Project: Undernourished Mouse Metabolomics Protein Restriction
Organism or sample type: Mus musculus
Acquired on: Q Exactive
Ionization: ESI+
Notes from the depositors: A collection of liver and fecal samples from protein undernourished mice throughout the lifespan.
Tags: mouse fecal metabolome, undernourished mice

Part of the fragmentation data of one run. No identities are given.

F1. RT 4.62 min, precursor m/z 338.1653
81.071 (5), 96.082 (13), 110.061 (13), 124.078 (100), 125.086 (39), 129.056 (3), 136.078 (19), 137.081 (11), 140.109 (7), 164.073 (42), 165.077 (24), 165.090 (4), 166.089 (5), 182.084 (33), 183.087 (24), 192.105 (4), 210.116 (33), 338.164 (50)

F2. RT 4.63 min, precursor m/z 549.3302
81.071 (11), 86.098 (9), 93.071 (11), 95.087 (14), 119.087 (9), 126.024 (100), 143.088 (9), 147.119 (11), 157.103 (14), 159.119 (9), 208.067 (21), 335.242 (38), 353.253 (14), 460.258 (33), 478.269 (51), 496.279 (56), 514.291 (15), 532.300 (18)

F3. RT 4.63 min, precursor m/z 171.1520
55.055 (29), 69.071 (3), 72.046 (100), 83.087 (26), 89.072 (81), 97.066 (4), 100.114 (3), 107.087 (4), 111.082 (8), 113.110 (4), 148.979 (9), 171.152 (88)

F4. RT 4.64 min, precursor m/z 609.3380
152.073 (13), 211.126 (13), 271.148 (19), 285.164 (13), 299.143 (33), 331.170 (21), 343.170 (20), 344.178 (19), 348.211 (9), 359.165 (45), 360.170 (15), 466.240 (100), 467.247 (19), 468.256 (17), 484.251 (19), 485.259 (21), 591.326 (96), 609.337 (11)

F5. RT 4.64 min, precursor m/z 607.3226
70.066 (6), 152.073 (11), 211.126 (6), 226.113 (6), 271.148 (22), 299.145 (11), 330.163 (8), 331.169 (24), 333.189 (7), 346.197 (14), 358.158 (25), 359.165 (100), 464.225 (15), 465.232 (8), 482.236 (38), 483.246 (11), 589.311 (30), 607.318 (7)

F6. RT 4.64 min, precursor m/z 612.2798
126.024 (100), 208.067 (20), 209.135 (14), 227.146 (14), 335.241 (18), 336.245 (18), 460.257 (15), 461.261 (26), 462.273 (30), 468.255 (14), 478.269 (51), 479.272 (73), 480.285 (27), 496.283 (14), 497.281 (17), 498.297 (16), 514.291 (20), 515.296 (30)

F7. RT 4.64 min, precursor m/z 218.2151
57.071 (5), 70.066 (13), 71.087 (4), 82.033 (1), 88.077 (15), 92.039 (1), 102.092 (2), 106.088 (10), 131.021 (1), 144.085 (1), 173.214 (1), 200.204 (5), 201.115 (2), 218.215 (100)

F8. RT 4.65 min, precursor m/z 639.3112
70.066 (10), 86.098 (13), 126.024 (7), 138.057 (7), 180.105 (12), 271.148 (7), 331.170 (6), 345.150 (100), 359.165 (12), 398.177 (8), 440.188 (11), 454.204 (10), 462.273 (7), 470.236 (18), 482.234 (7), 497.223 (21), 621.301 (30), 639.311 (20)

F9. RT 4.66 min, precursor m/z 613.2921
95.087 (9), 105.072 (10), 107.087 (9), 126.024 (66), 157.104 (10), 159.119 (12), 185.135 (9), 199.151 (11), 208.067 (13), 209.136 (20), 213.167 (9), 227.147 (15), 319.247 (19), 337.257 (31), 462.274 (100), 480.285 (58), 498.295 (40), 516.306 (17)

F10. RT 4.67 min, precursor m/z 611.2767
95.087 (7), 119.087 (8), 126.024 (59), 133.103 (9), 157.103 (7), 208.067 (10), 211.151 (7), 229.162 (7), 243.177 (8), 335.242 (27), 344.178 (10), 353.253 (18), 460.258 (15), 468.255 (9), 478.269 (100), 496.280 (24), 514.291 (26), 593.341 (12)

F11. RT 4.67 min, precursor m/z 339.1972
55.055 (6), 83.087 (4), 89.035 (2), 89.940 (2), 124.077 (5), 126.093 (4), 136.078 (49), 138.093 (2), 164.073 (100), 182.084 (73)

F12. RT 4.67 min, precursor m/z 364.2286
106.067 (8), 124.078 (6), 126.093 (2), 132.083 (3), 134.062 (10), 135.070 (7), 136.078 (3), 148.078 (100), 149.086 (4), 166.089 (85), 176.073 (7), 194.084 (43), 231.152 (2), 259.148 (3), 273.164 (17), 291.174 (8), 301.159 (37), 319.170 (58)

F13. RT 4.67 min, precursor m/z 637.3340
106.067 (7), 124.078 (6), 132.083 (3), 134.062 (7), 135.070 (5), 136.077 (4), 148.078 (100), 149.086 (4), 166.089 (81), 176.074 (6), 194.084 (39), 231.153 (3), 259.148 (3), 273.164 (18), 291.174 (6), 301.159 (32), 319.170 (80), 345.149 (3)

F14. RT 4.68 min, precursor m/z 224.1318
58.066 (15), 60.082 (9), 73.066 (3), 79.055 (20), 91.056 (22), 93.071 (70), 95.051 (6), 103.055 (3), 105.046 (4), 113.965 (4), 119.051 (9), 121.067 (24), 155.977 (4), 159.972 (3), 164.073 (18), 165.057 (41), 200.975 (4), 224.131 (100)

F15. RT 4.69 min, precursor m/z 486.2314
108.046 (34), 124.078 (14), 136.078 (6), 138.057 (5), 138.093 (53), 140.073 (6), 150.057 (6), 164.073 (7), 168.068 (36), 182.084 (40), 268.101 (5), 271.111 (6), 273.128 (5), 289.123 (8), 304.122 (6), 345.149 (45), 349.144 (100), 361.144 (11)

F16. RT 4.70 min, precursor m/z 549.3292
93.071 (8), 95.087 (7), 126.024 (100), 145.104 (8), 147.119 (7), 157.104 (8), 159.120 (11), 175.115 (6), 197.135 (6), 208.067 (9), 211.151 (8), 317.230 (7), 335.242 (16), 353.253 (14), 460.259 (20), 478.269 (44), 496.280 (44), 514.292 (23)

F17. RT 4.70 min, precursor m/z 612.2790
95.087 (10), 119.087 (12), 126.024 (84), 133.103 (12), 157.104 (10), 208.066 (14), 335.242 (18), 336.245 (17), 353.252 (14), 354.255 (15), 460.257 (11), 461.260 (13), 478.269 (82), 479.272 (100), 496.281 (14), 497.283 (20), 514.290 (16), 515.293 (21)

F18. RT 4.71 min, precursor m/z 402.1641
93.071 (7), 108.013 (7), 126.024 (60), 151.078 (9), 165.094 (18), 179.072 (8), 189.094 (22), 189.130 (8), 199.115 (6), 203.110 (12), 213.131 (7), 215.110 (11), 217.126 (21), 226.102 (7), 231.142 (30), 241.126 (17), 259.137 (100), 384.153 (82)

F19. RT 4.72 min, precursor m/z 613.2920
107.087 (11), 119.087 (10), 126.024 (70), 157.104 (10), 159.119 (12), 171.119 (9), 185.135 (9), 199.151 (14), 208.067 (14), 209.136 (19), 213.167 (11), 227.146 (16), 319.246 (19), 337.257 (35), 462.274 (100), 480.284 (66), 498.295 (46), 516.306 (20)

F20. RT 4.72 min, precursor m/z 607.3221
70.066 (5), 152.073 (10), 180.104 (5), 271.147 (19), 299.145 (13), 330.163 (6), 331.169 (20), 333.190 (5), 343.169 (10), 346.195 (12), 358.157 (16), 359.165 (100), 359.209 (6), 464.224 (11), 482.235 (26), 483.246 (15), 589.310 (18), 607.320 (9)

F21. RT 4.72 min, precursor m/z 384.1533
93.071 (13), 126.024 (60), 136.078 (10), 164.073 (16), 165.094 (22), 179.073 (9), 182.084 (19), 189.094 (22), 199.115 (11), 203.110 (10), 213.130 (11), 215.109 (11), 217.126 (18), 231.141 (30), 241.126 (20), 259.110 (9), 259.136 (100), 384.152 (52)

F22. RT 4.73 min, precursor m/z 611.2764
119.087 (8), 126.024 (57), 133.103 (7), 157.104 (8), 183.120 (7), 199.151 (7), 208.067 (13), 209.136 (7), 211.151 (7), 227.147 (8), 317.231 (9), 335.242 (32), 353.252 (15), 460.258 (20), 478.269 (100), 496.280 (24), 514.291 (34), 531.318 (8)

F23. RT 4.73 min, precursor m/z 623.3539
180.105 (6), 211.126 (8), 255.117 (5), 271.112 (9), 271.148 (6), 285.164 (10), 299.143 (22), 301.158 (9), 335.205 (9), 343.170 (16), 344.177 (18), 348.212 (15), 394.218 (9), 438.208 (10), 466.240 (100), 467.248 (19), 468.257 (14), 591.326 (82)

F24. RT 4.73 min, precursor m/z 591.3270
86.098 (5), 136.078 (18), 164.073 (18), 211.126 (16), 212.134 (8), 225.142 (18), 269.132 (7), 270.141 (7), 271.148 (12), 283.148 (8), 285.164 (40), 325.161 (5), 343.170 (80), 344.178 (91), 466.241 (9), 467.248 (22), 468.253 (9), 591.326 (100)

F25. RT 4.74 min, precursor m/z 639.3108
70.066 (4), 138.057 (7), 162.093 (3), 166.053 (3), 180.105 (7), 213.105 (3), 266.122 (4), 284.131 (3), 317.155 (4), 345.149 (100), 462.276 (3), 470.236 (14), 478.269 (3), 480.285 (3), 497.222 (5), 514.224 (3), 621.298 (3), 639.312 (16)

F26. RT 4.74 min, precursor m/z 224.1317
53.040 (3), 58.066 (16), 60.082 (8), 72.938 (2), 79.055 (23), 91.056 (22), 93.071 (70), 95.051 (7), 103.056 (4), 105.046 (5), 113.965 (6), 119.051 (8), 121.067 (24), 155.977 (6), 159.972 (3), 164.073 (5), 165.057 (37), 224.131 (100)

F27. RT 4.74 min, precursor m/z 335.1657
93.072 (3), 122.062 (5), 148.078 (6), 164.073 (3), 166.089 (6), 173.074 (6), 201.142 (6), 212.111 (4), 227.085 (4), 228.093 (5), 229.137 (34), 240.105 (3), 243.117 (3), 257.132 (100), 259.148 (6), 285.128 (15), 299.205 (3), 303.138 (85)

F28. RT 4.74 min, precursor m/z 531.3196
107.087 (11), 126.024 (78), 145.103 (9), 157.104 (10), 197.135 (11), 199.152 (11), 208.067 (22), 209.135 (11), 211.151 (12), 227.147 (12), 235.152 (10), 317.232 (19), 335.242 (42), 353.254 (17), 460.259 (43), 478.270 (100), 496.280 (37), 514.292 (30)

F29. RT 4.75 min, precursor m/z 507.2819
60.082 (18), 67.055 (8), 79.055 (6), 81.071 (6), 85.030 (52), 91.056 (8), 93.071 (9), 95.087 (7), 119.087 (12), 126.024 (32), 137.098 (7), 144.104 (9), 175.151 (7), 185.135 (8), 203.146 (8), 221.157 (10), 382.264 (16), 507.281 (100)

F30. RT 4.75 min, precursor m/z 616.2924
70.066 (71), 72.082 (52), 120.083 (82), 126.024 (91), 128.020 (53), 136.078 (100), 207.116 (48), 209.136 (30), 235.112 (32), 337.257 (35), 338.260 (35), 462.274 (40), 463.278 (57), 464.275 (80), 465.275 (52), 481.287 (33), 482.288 (43), 483.287 (42)

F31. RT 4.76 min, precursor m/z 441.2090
72.082 (2), 89.040 (5), 117.035 (18), 145.031 (57), 149.062 (7), 177.057 (100), 248.132 (3), 265.158 (28), 291.137 (3), 441.207 (5)

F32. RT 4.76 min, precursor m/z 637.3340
70.066 (3), 106.067 (6), 107.075 (3), 120.083 (3), 124.078 (9), 132.083 (5), 134.062 (7), 135.070 (4), 136.078 (3), 148.078 (100), 149.086 (4), 166.089 (72), 176.073 (6), 194.084 (43), 273.163 (17), 291.175 (5), 301.159 (33), 319.170 (89)

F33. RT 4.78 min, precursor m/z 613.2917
107.087 (10), 119.087 (11), 126.024 (75), 133.103 (10), 145.103 (11), 157.103 (11), 159.119 (14), 199.151 (15), 208.067 (15), 209.136 (23), 213.167 (11), 227.146 (17), 319.247 (19), 337.257 (36), 462.274 (100), 480.284 (65), 498.295 (44), 516.305 (22)

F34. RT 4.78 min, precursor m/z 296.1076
65.040 (62), 80.051 (73), 92.051 (25), 93.035 (24), 93.059 (70), 103.056 (22), 108.046 (54), 109.054 (18), 110.062 (16), 120.046 (24), 121.041 (100), 132.046 (15), 135.057 (25), 147.046 (20), 147.058 (31), 177.069 (12), 268.100 (13), 296.107 (71)

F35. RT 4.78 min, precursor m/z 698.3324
136.078 (9), 164.073 (7), 176.073 (6), 211.126 (7), 224.133 (10), 225.142 (46), 265.137 (17), 283.148 (42), 284.156 (11), 301.159 (10), 307.149 (5), 325.159 (17), 348.211 (5), 408.164 (5), 450.176 (68), 573.247 (15), 574.252 (6), 698.331 (100)

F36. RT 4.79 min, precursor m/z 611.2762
126.024 (85), 157.104 (14), 183.120 (13), 185.135 (11), 199.151 (12), 208.067 (25), 209.135 (13), 227.146 (17), 235.151 (17), 253.162 (12), 317.231 (21), 335.242 (65), 353.253 (14), 460.258 (47), 478.269 (100), 496.280 (29), 514.291 (65), 531.317 (22)

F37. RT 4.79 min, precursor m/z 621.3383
164.073 (5), 180.105 (6), 271.148 (6), 297.128 (5), 299.143 (22), 303.138 (5), 333.187 (13), 346.196 (29), 348.213 (9), 357.150 (7), 358.158 (14), 373.181 (100), 406.219 (7), 464.225 (26), 465.231 (14), 496.250 (17), 497.259 (22), 589.310 (50)

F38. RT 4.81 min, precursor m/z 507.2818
60.082 (13), 67.055 (10), 81.071 (7), 85.030 (53), 91.055 (6), 93.071 (8), 105.072 (6), 108.013 (7), 119.088 (16), 123.082 (7), 126.024 (26), 144.104 (8), 175.150 (7), 185.136 (7), 203.146 (7), 221.157 (7), 382.264 (25), 507.281 (100)

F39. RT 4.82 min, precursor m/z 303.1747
79.055 (2), 96.082 (5), 110.098 (2), 120.083 (9), 121.091 (7), 124.078 (33), 134.098 (2), 138.093 (11), 150.094 (3), 162.094 (2), 180.105 (100), 229.137 (6), 243.116 (3), 257.132 (17), 285.127 (12), 303.174 (9)

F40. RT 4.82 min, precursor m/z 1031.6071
81.071 (9), 93.071 (9), 95.087 (8), 105.072 (10), 108.013 (8), 119.087 (10), 126.024 (100), 133.103 (9), 145.103 (8), 147.119 (13), 159.119 (17), 161.135 (15), 199.151 (9), 319.247 (9), 337.257 (22), 462.274 (44), 480.285 (91), 498.295 (14)

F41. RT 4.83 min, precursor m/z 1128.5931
119.088 (12), 126.024 (100), 145.103 (13), 157.104 (15), 159.119 (20), 185.135 (15), 199.151 (17), 208.067 (20), 209.136 (27), 213.167 (14), 227.146 (22), 319.247 (29), 337.257 (52), 462.274 (99), 480.285 (64), 498.296 (71), 516.307 (25), 533.333 (16)

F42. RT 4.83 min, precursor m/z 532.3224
95.087 (12), 105.072 (12), 119.087 (14), 126.024 (100), 145.103 (14), 147.119 (12), 159.119 (14), 208.067 (12), 335.241 (14), 336.246 (14), 337.258 (14), 460.258 (16), 461.263 (23), 462.274 (39), 478.269 (26), 479.272 (39), 480.285 (58), 515.295 (12)

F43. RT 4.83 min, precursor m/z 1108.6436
70.066 (12), 86.098 (7), 136.078 (8), 164.073 (13), 180.105 (5), 187.111 (4), 211.127 (8), 212.133 (6), 225.142 (8), 271.148 (8), 283.147 (4), 285.164 (31), 343.170 (67), 344.177 (100), 468.256 (7), 591.323 (6), 592.330 (7), 593.342 (88)

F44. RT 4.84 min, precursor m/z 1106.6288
70.066 (5), 84.082 (3), 86.098 (4), 110.073 (3), 126.024 (9), 136.078 (11), 164.073 (13), 180.104 (6), 211.126 (5), 225.141 (5), 283.148 (3), 337.256 (2), 343.170 (100), 344.176 (5), 462.274 (4), 466.240 (3), 480.287 (5), 591.326 (53)

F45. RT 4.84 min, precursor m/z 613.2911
105.072 (9), 107.087 (8), 119.087 (8), 126.024 (60), 145.103 (8), 157.104 (11), 159.119 (12), 199.151 (11), 208.067 (12), 209.136 (17), 213.167 (9), 227.147 (15), 319.246 (15), 337.257 (33), 462.274 (100), 480.285 (54), 498.295 (44), 516.306 (17)

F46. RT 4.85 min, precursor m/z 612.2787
126.024 (100), 157.103 (15), 208.067 (26), 209.136 (16), 227.146 (16), 335.242 (31), 336.245 (30), 460.258 (23), 461.261 (28), 462.274 (26), 478.269 (53), 479.272 (68), 480.285 (16), 496.280 (13), 497.283 (18), 514.291 (33), 515.294 (43), 532.321 (14)

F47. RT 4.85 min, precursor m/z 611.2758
126.024 (81), 157.104 (12), 183.120 (10), 185.135 (9), 199.152 (10), 208.067 (22), 209.136 (12), 227.146 (15), 235.152 (14), 253.162 (11), 317.231 (17), 335.242 (60), 353.252 (14), 460.258 (49), 478.269 (100), 496.280 (30), 514.291 (66), 531.317 (24)

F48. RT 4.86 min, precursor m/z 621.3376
137.062 (19), 225.105 (5), 271.148 (5), 299.143 (24), 333.188 (20), 346.196 (37), 348.211 (14), 357.148 (5), 358.156 (15), 373.181 (100), 406.217 (9), 462.275 (6), 464.225 (35), 465.236 (12), 496.252 (16), 497.259 (23), 589.311 (59), 621.335 (8)

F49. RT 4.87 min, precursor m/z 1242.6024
70.066 (12), 105.072 (10), 107.087 (12), 119.087 (10), 126.024 (77), 159.119 (14), 185.135 (11), 199.151 (14), 208.067 (14), 209.135 (23), 213.167 (11), 227.146 (25), 227.182 (11), 319.246 (27), 337.257 (55), 462.274 (100), 480.284 (11), 498.295 (15)

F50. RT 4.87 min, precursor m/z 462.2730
81.071 (12), 105.071 (16), 107.087 (10), 119.087 (11), 126.024 (58), 145.104 (10), 147.119 (8), 157.103 (8), 159.119 (15), 161.135 (10), 185.135 (9), 199.152 (12), 208.067 (13), 209.136 (10), 213.167 (10), 319.247 (19), 337.257 (43), 462.274 (100)

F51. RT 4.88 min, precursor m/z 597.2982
55.055 (14), 83.087 (12), 93.071 (10), 107.087 (10), 119.087 (9), 126.024 (56), 147.119 (10), 166.089 (17), 201.168 (11), 208.067 (9), 339.273 (9), 345.184 (22), 346.188 (33), 347.192 (11), 463.278 (12), 464.290 (100), 471.275 (14), 482.300 (14)

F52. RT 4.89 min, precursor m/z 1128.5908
107.087 (13), 119.087 (10), 126.024 (80), 145.103 (12), 159.119 (12), 185.135 (9), 199.151 (19), 208.067 (16), 209.136 (25), 213.166 (10), 227.146 (18), 319.247 (28), 337.257 (47), 462.274 (100), 480.285 (50), 498.296 (69), 516.307 (25), 533.335 (18)

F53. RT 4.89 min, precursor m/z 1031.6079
70.066 (25), 81.071 (9), 84.082 (10), 86.098 (15), 93.071 (9), 105.071 (10), 110.073 (9), 119.088 (8), 126.024 (100), 133.103 (7), 145.104 (9), 147.119 (12), 159.119 (13), 161.135 (10), 337.257 (16), 462.274 (41), 480.285 (95), 498.297 (12)

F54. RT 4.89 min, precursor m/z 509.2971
60.082 (17), 69.071 (3), 81.071 (4), 83.087 (3), 85.030 (91), 93.071 (3), 95.087 (7), 107.087 (3), 109.103 (4), 121.103 (5), 126.024 (30), 144.104 (7), 177.167 (5), 195.177 (4), 259.195 (8), 348.189 (4), 384.279 (13), 509.297 (100)

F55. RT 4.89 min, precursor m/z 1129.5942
70.066 (24), 105.072 (14), 126.024 (100), 157.103 (15), 199.151 (15), 208.067 (21), 209.136 (26), 227.146 (18), 319.247 (23), 337.258 (47), 338.261 (16), 462.274 (74), 463.278 (37), 480.285 (50), 481.289 (25), 498.295 (54), 499.298 (31), 516.307 (22)

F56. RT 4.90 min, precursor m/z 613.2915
105.072 (10), 107.087 (10), 119.087 (11), 126.024 (67), 145.103 (10), 157.104 (12), 159.120 (11), 199.151 (13), 208.067 (14), 209.136 (19), 213.167 (13), 227.147 (17), 319.247 (20), 337.257 (36), 462.274 (100), 480.285 (53), 498.296 (41), 516.306 (19)

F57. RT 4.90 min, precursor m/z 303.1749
96.082 (6), 110.098 (3), 120.083 (7), 121.090 (7), 124.078 (30), 134.098 (3), 136.114 (3), 138.094 (9), 162.094 (2), 180.105 (100), 229.137 (3), 257.132 (11), 285.126 (6), 303.174 (9)

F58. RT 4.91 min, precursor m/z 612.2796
126.024 (100), 157.104 (14), 208.067 (27), 209.135 (16), 227.146 (16), 335.242 (32), 336.245 (40), 460.258 (26), 461.262 (23), 462.274 (27), 478.269 (55), 479.273 (66), 480.284 (20), 496.281 (13), 497.282 (20), 514.291 (38), 515.294 (42), 532.321 (13)

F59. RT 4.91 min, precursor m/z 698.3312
136.078 (7), 164.073 (4), 176.073 (5), 180.105 (5), 211.127 (6), 224.135 (10), 225.142 (38), 265.137 (11), 283.148 (36), 284.157 (10), 297.165 (4), 301.160 (8), 325.158 (14), 408.164 (6), 450.175 (69), 573.244 (11), 574.259 (8), 698.331 (100)

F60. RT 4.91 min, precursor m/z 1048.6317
70.066 (32), 72.082 (7), 84.082 (14), 86.098 (19), 108.013 (9), 110.073 (9), 119.087 (8), 126.024 (100), 129.104 (8), 145.103 (8), 147.119 (7), 159.119 (13), 161.135 (10), 337.256 (11), 462.274 (31), 480.285 (87), 498.296 (22), 516.305 (10)

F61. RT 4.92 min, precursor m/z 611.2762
126.024 (80), 157.103 (11), 183.119 (11), 185.135 (10), 197.136 (9), 199.151 (10), 208.067 (20), 209.136 (12), 227.146 (13), 235.151 (13), 253.162 (12), 317.231 (19), 335.242 (57), 460.258 (42), 478.269 (100), 496.280 (27), 514.291 (66), 531.318 (20)

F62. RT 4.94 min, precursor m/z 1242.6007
70.066 (16), 105.072 (12), 126.024 (83), 157.103 (15), 159.119 (12), 171.120 (12), 199.151 (16), 208.066 (21), 209.135 (26), 213.167 (13), 227.147 (20), 227.182 (12), 319.247 (29), 337.257 (66), 462.274 (100), 480.283 (20), 498.295 (20), 613.293 (11)

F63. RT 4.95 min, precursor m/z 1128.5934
70.066 (19), 107.087 (13), 119.087 (14), 126.024 (99), 159.120 (14), 185.135 (13), 199.152 (18), 208.066 (17), 209.136 (30), 213.167 (13), 227.147 (24), 319.247 (28), 337.257 (57), 462.274 (100), 480.285 (57), 498.296 (65), 516.307 (23), 533.334 (19)

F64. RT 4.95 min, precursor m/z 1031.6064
70.066 (24), 84.082 (10), 86.098 (17), 93.071 (8), 95.087 (8), 105.072 (9), 108.013 (10), 126.024 (100), 145.103 (8), 147.119 (8), 159.119 (12), 161.135 (11), 319.247 (9), 337.257 (19), 355.268 (8), 462.274 (55), 480.285 (98), 498.297 (18)

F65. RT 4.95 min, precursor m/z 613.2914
81.071 (9), 105.071 (10), 126.024 (61), 145.103 (9), 157.104 (9), 159.119 (12), 185.135 (9), 199.151 (12), 208.067 (15), 209.136 (21), 213.167 (12), 227.146 (17), 319.247 (19), 337.257 (33), 462.274 (100), 480.285 (56), 498.296 (45), 516.307 (18)

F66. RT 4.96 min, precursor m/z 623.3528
137.062 (10), 211.126 (9), 255.117 (7), 271.148 (12), 285.164 (14), 299.143 (48), 301.159 (8), 335.203 (9), 343.170 (18), 344.177 (18), 348.211 (16), 373.182 (16), 374.185 (7), 438.208 (8), 466.241 (98), 467.248 (15), 468.256 (12), 591.326 (100)

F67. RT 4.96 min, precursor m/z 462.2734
81.071 (17), 95.087 (15), 105.072 (26), 107.087 (15), 119.087 (14), 126.024 (91), 131.088 (18), 133.103 (21), 145.104 (15), 159.119 (21), 161.135 (14), 185.135 (16), 199.151 (23), 208.066 (16), 319.247 (22), 337.257 (41), 338.166 (18), 462.275 (100)

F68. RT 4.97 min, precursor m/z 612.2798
126.024 (100), 199.151 (13), 208.067 (21), 209.136 (14), 227.147 (14), 335.241 (37), 336.246 (33), 460.259 (23), 461.262 (25), 462.274 (22), 478.268 (45), 479.273 (57), 480.285 (13), 496.279 (13), 497.282 (19), 514.291 (29), 515.295 (39), 532.319 (13)

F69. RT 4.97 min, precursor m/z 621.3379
225.106 (5), 271.148 (8), 299.144 (25), 318.165 (5), 333.188 (21), 346.196 (40), 348.212 (15), 358.157 (10), 373.181 (72), 392.202 (5), 405.212 (6), 406.217 (13), 462.275 (6), 464.225 (46), 465.233 (15), 496.254 (9), 497.257 (10), 589.310 (100)

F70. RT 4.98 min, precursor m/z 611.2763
126.024 (81), 157.103 (13), 183.119 (11), 197.136 (10), 199.151 (11), 208.067 (24), 209.136 (12), 227.146 (16), 235.151 (12), 253.162 (13), 317.231 (19), 335.242 (57), 353.252 (12), 460.257 (42), 478.269 (100), 496.280 (26), 514.291 (65), 531.318 (18)

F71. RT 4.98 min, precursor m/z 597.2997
81.071 (9), 93.071 (8), 95.087 (7), 105.072 (8), 107.087 (8), 109.103 (7), 119.087 (10), 126.024 (48), 133.103 (8), 145.103 (7), 159.119 (7), 201.166 (13), 208.067 (8), 215.183 (9), 339.272 (10), 463.275 (9), 464.290 (100), 482.300 (21)

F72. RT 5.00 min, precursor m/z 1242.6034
70.066 (23), 86.098 (15), 126.024 (100), 157.104 (17), 159.119 (14), 185.136 (13), 199.151 (19), 208.067 (19), 209.135 (27), 213.167 (18), 227.146 (25), 319.247 (33), 337.258 (65), 462.274 (96), 480.283 (14), 498.294 (25), 533.337 (15), 613.291 (14)

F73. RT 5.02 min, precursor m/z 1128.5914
70.066 (28), 81.071 (13), 84.082 (15), 86.098 (13), 126.024 (79), 159.119 (12), 199.152 (16), 208.067 (13), 209.135 (31), 213.167 (15), 227.147 (20), 319.247 (28), 337.258 (48), 462.274 (100), 480.285 (58), 498.296 (65), 516.306 (25), 533.331 (23)

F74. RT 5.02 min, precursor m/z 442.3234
70.066 (28), 81.071 (32), 93.071 (17), 95.087 (27), 105.072 (17), 107.087 (21), 126.024 (19), 133.104 (21), 145.103 (19), 151.115 (27), 157.104 (18), 159.119 (18), 161.099 (16), 165.093 (19), 211.151 (18), 353.253 (84), 371.264 (100), 389.274 (50)
